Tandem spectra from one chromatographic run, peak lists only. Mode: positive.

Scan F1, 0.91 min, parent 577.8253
{"peaks": {"110.071": 51, "147.076": 25, "183.152": 7, "231.123": 9, "235.121": 20, "244.129": 100, "245.131": 9, "266.126": 9, "330.192": 10, "436.233": 7, "442.266": 9, "456.263": 7, "458.289": 9, "577.827": 29}}

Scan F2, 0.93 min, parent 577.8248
{"peaks": {"110.072": 46, "129.101": 7, "147.076": 27, "231.124": 8, "235.119": 18, "244.129": 100, "245.133": 14, "330.195": 9, "436.229": 7, "456.266": 9, "458.285": 9, "509.297": 8, "568.823": 8, "577.826": 35}}

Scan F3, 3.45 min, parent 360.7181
{"peaks": {"70.067": 13, "84.082": 12, "129.102": 100, "136.076": 21, "165.054": 10, "210.160": 9, "212.139": 10, "230.150": 43, "254.149": 12, "256.165": 22, "270.180": 9, "279.134": 21, "311.207": 13, "329.218": 31}}

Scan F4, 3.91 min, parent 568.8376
{"peaks": {"70.066": 10, "129.102": 9, "133.062": 9, "198.122": 6, "213.088": 16, "226.119": 35, "230.113": 100, "231.117": 17, "329.183": 5, "339.205": 19, "440.251": 8, "468.243": 31, "469.245": 8, "553.340": 5}}

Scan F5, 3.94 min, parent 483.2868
{"peaks": {"70.066": 15, "86.096": 10, "183.149": 39, "195.112": 8, "211.144": 22, "215.139": 100, "216.142": 13, "230.113": 10, "294.181": 14, "308.198": 25, "312.196": 11, "391.236": 12, "409.247": 16, "426.274": 12}}

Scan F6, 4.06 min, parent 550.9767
{"peaks": {"126.056": 5, "155.117": 9, "183.113": 6, "183.147": 8, "200.138": 33, "228.133": 10, "229.155": 76, "230.159": 8, "325.191": 5, "326.208": 100, "327.208": 17, "351.199": 6, "437.736": 5, "464.754": 5}}

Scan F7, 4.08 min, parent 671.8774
{"peaks": {"166.062": 6, "226.120": 5, "229.155": 46, "251.150": 9, "326.207": 100, "327.210": 20, "340.164": 12, "365.197": 7, "434.212": 6, "452.224": 8, "453.240": 9, "547.302": 10, "565.310": 15, "566.313": 5}}

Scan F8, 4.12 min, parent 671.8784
{"peaks": {"136.075": 14, "185.168": 13, "213.156": 8, "226.119": 10, "229.156": 52, "251.151": 9, "326.208": 100, "327.208": 20, "340.160": 13, "357.152": 10, "452.228": 18, "453.233": 11, "547.297": 12, "565.314": 24}}

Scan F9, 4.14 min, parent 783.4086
{"peaks": {"136.075": 19, "147.075": 9, "217.132": 32, "235.144": 32, "244.129": 100, "245.131": 25, "263.138": 22, "360.190": 8, "530.286": 8, "530.784": 8, "652.342": 21, "652.844": 19, "653.353": 7, "783.416": 10}}

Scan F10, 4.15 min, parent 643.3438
{"peaks": {"136.075": 100, "137.078": 15, "155.081": 29, "181.097": 37, "183.148": 20, "240.171": 16, "256.143": 12, "268.165": 23, "275.103": 13, "292.129": 27, "351.203": 14, "379.196": 14, "521.773": 11, "522.275": 12}}

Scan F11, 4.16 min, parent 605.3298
{"peaks": {"136.076": 100, "137.079": 15, "155.081": 25, "181.097": 37, "183.145": 17, "240.172": 14, "256.144": 9, "264.136": 9, "268.168": 18, "292.131": 18, "351.203": 14, "379.201": 12, "464.750": 14, "530.340": 13}}

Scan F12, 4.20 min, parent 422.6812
{"peaks": {"120.080": 86, "222.102": 33, "236.109": 14, "278.129": 13, "287.132": 28, "326.143": 22, "335.157": 33, "335.657": 12, "358.160": 100, "358.659": 40, "399.678": 41, "400.183": 18, "413.674": 12, "422.682": 31}}

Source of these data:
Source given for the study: food fermentation metagenome
Acquired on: maXis
Preparation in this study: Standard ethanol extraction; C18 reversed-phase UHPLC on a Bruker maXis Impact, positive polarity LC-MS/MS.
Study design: Untargeted metabolomics of a wide range of commercial cheeses from the Global FoodOmics project, extracted with ethanol. The design compares cheese types and styles, with blanks and standards as controls.
Method: C18 RP-UHPLC, positive, maXis Impact
Food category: Cheese_cow_hard
Extract: ethanol
Material: cheddar cheese
Study: GFOP - Food - Plate7 cheese
MassIVE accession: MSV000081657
